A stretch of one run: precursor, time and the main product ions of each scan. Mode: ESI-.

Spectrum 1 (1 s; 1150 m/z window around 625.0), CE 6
135.97:10 136.94:6 146.94:8 146.96:9 243.17:6 311.19:6 345.02:7 499.07:6 511.02:7 554.24:6 554.27:100 554.31:12 555.26:21 555.29:23 639.30:11 660.04:11 724.17:7 732.62:8 793.17:8 858.06:7 912.57:8 931.42:8 943.15:8 947.11:6 983.10:10 1025.06:7 1133.74:6 1182.81:6

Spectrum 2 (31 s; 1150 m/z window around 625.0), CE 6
212.08:5 233.16:2 554.27:100 555.28:33 556.28:6 622.26:2

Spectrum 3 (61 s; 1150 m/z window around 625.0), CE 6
212.08:5 554.27:100 555.28:31 556.27:6 622.26:3

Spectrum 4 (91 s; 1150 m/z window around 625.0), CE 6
212.08:5 554.27:100 555.28:32 556.28:6 622.26:2

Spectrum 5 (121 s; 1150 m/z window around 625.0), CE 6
212.08:6 554.27:100 555.28:33 556.28:6 622.26:3

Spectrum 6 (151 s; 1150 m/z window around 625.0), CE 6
212.08:7 554.27:100 555.28:33 556.28:6 622.26:2

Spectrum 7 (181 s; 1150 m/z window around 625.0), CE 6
212.08:8 554.27:100 554.33:3 555.28:34 556.28:7

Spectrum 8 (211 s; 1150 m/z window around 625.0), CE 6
89.03:8 187.05:2 212.08:8 233.16:2 554.27:100 555.28:31 556.28:6

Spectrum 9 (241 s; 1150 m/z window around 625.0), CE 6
212.08:11 554.27:100 555.28:31 556.28:7

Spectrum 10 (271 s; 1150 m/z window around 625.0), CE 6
89.03:2 130.09:2 212.08:15 233.16:3 554.27:100 555.28:35 556.28:6

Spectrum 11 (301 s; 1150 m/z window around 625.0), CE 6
212.08:14 233.16:3 554.27:100 555.27:30 556.28:7

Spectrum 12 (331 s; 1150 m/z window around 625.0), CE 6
212.08:17 213.08:2 233.16:3 554.27:100 555.28:33 556.28:7 636.27:2

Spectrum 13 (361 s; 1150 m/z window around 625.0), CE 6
212.08:16 213.08:2 233.16:3 554.27:100 555.28:33 556.28:6

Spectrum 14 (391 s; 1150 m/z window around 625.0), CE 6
212.08:17 213.08:2 233.16:3 554.27:100 554.34:2 555.28:33 556.28:6

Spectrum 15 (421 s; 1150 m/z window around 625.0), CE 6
212.08:15 213.08:2 233.16:3 554.27:100 555.27:30 556.28:7 636.28:2

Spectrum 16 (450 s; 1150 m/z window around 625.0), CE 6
212.08:21 213.08:2 281.25:2 554.27:100 555.28:34 556.28:6 636.28:2

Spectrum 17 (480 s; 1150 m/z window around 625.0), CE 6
89.03:4 130.09:2 144.05:2 212.08:20 213.08:3 233.16:4 281.25:2 554.27:100 555.28:33 556.28:6

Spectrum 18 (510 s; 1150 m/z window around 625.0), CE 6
89.03:3 212.08:22 213.08:3 233.16:4 255.24:2 554.27:100 555.28:30 556.28:8

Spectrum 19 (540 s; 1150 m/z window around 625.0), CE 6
89.03:3 130.09:2 212.08:25 213.08:4 233.16:4 255.24:3 281.25:3 554.27:100 555.27:30 555.31:3 556.27:6

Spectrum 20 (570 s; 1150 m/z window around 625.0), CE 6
89.03:4 130.09:2 212.08:25 213.08:3 233.16:5 255.24:3 281.25:3 554.27:100 555.28:31 556.27:6 636.28:2

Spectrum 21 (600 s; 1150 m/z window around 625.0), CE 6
212.08:11 554.27:100 554.33:3 555.28:31 556.28:6

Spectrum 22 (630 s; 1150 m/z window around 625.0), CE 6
212.08:8 554.27:100 555.28:33 556.28:7 576.25:2

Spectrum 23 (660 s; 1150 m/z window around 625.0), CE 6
212.08:7 554.27:100 555.28:32 556.28:6

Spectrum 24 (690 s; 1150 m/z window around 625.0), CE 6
212.08:6 554.27:100 555.28:32 556.28:7 622.26:2

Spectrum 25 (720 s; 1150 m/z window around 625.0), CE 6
212.08:6 554.27:100 555.28:33 556.28:6 622.26:3

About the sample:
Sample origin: Mus musculus
Instrument: Waters Xevo-G2-XS
Treatment: asparagine, intraperitoneal
Strain: R2G2 (Rag2/Il2rg immunodeficient)
Time: 4 weeks
Material: colorectal tumor xenograft tissue
Sex: Male
Extract: methanol:acetonitrile 1:1
Dose: 1 mg/kg body weight
Project: Sex-specific effects of exogenous asparagine on colorectal tumor growth, 17β-estradiol levels, and aromatase in mice
Repository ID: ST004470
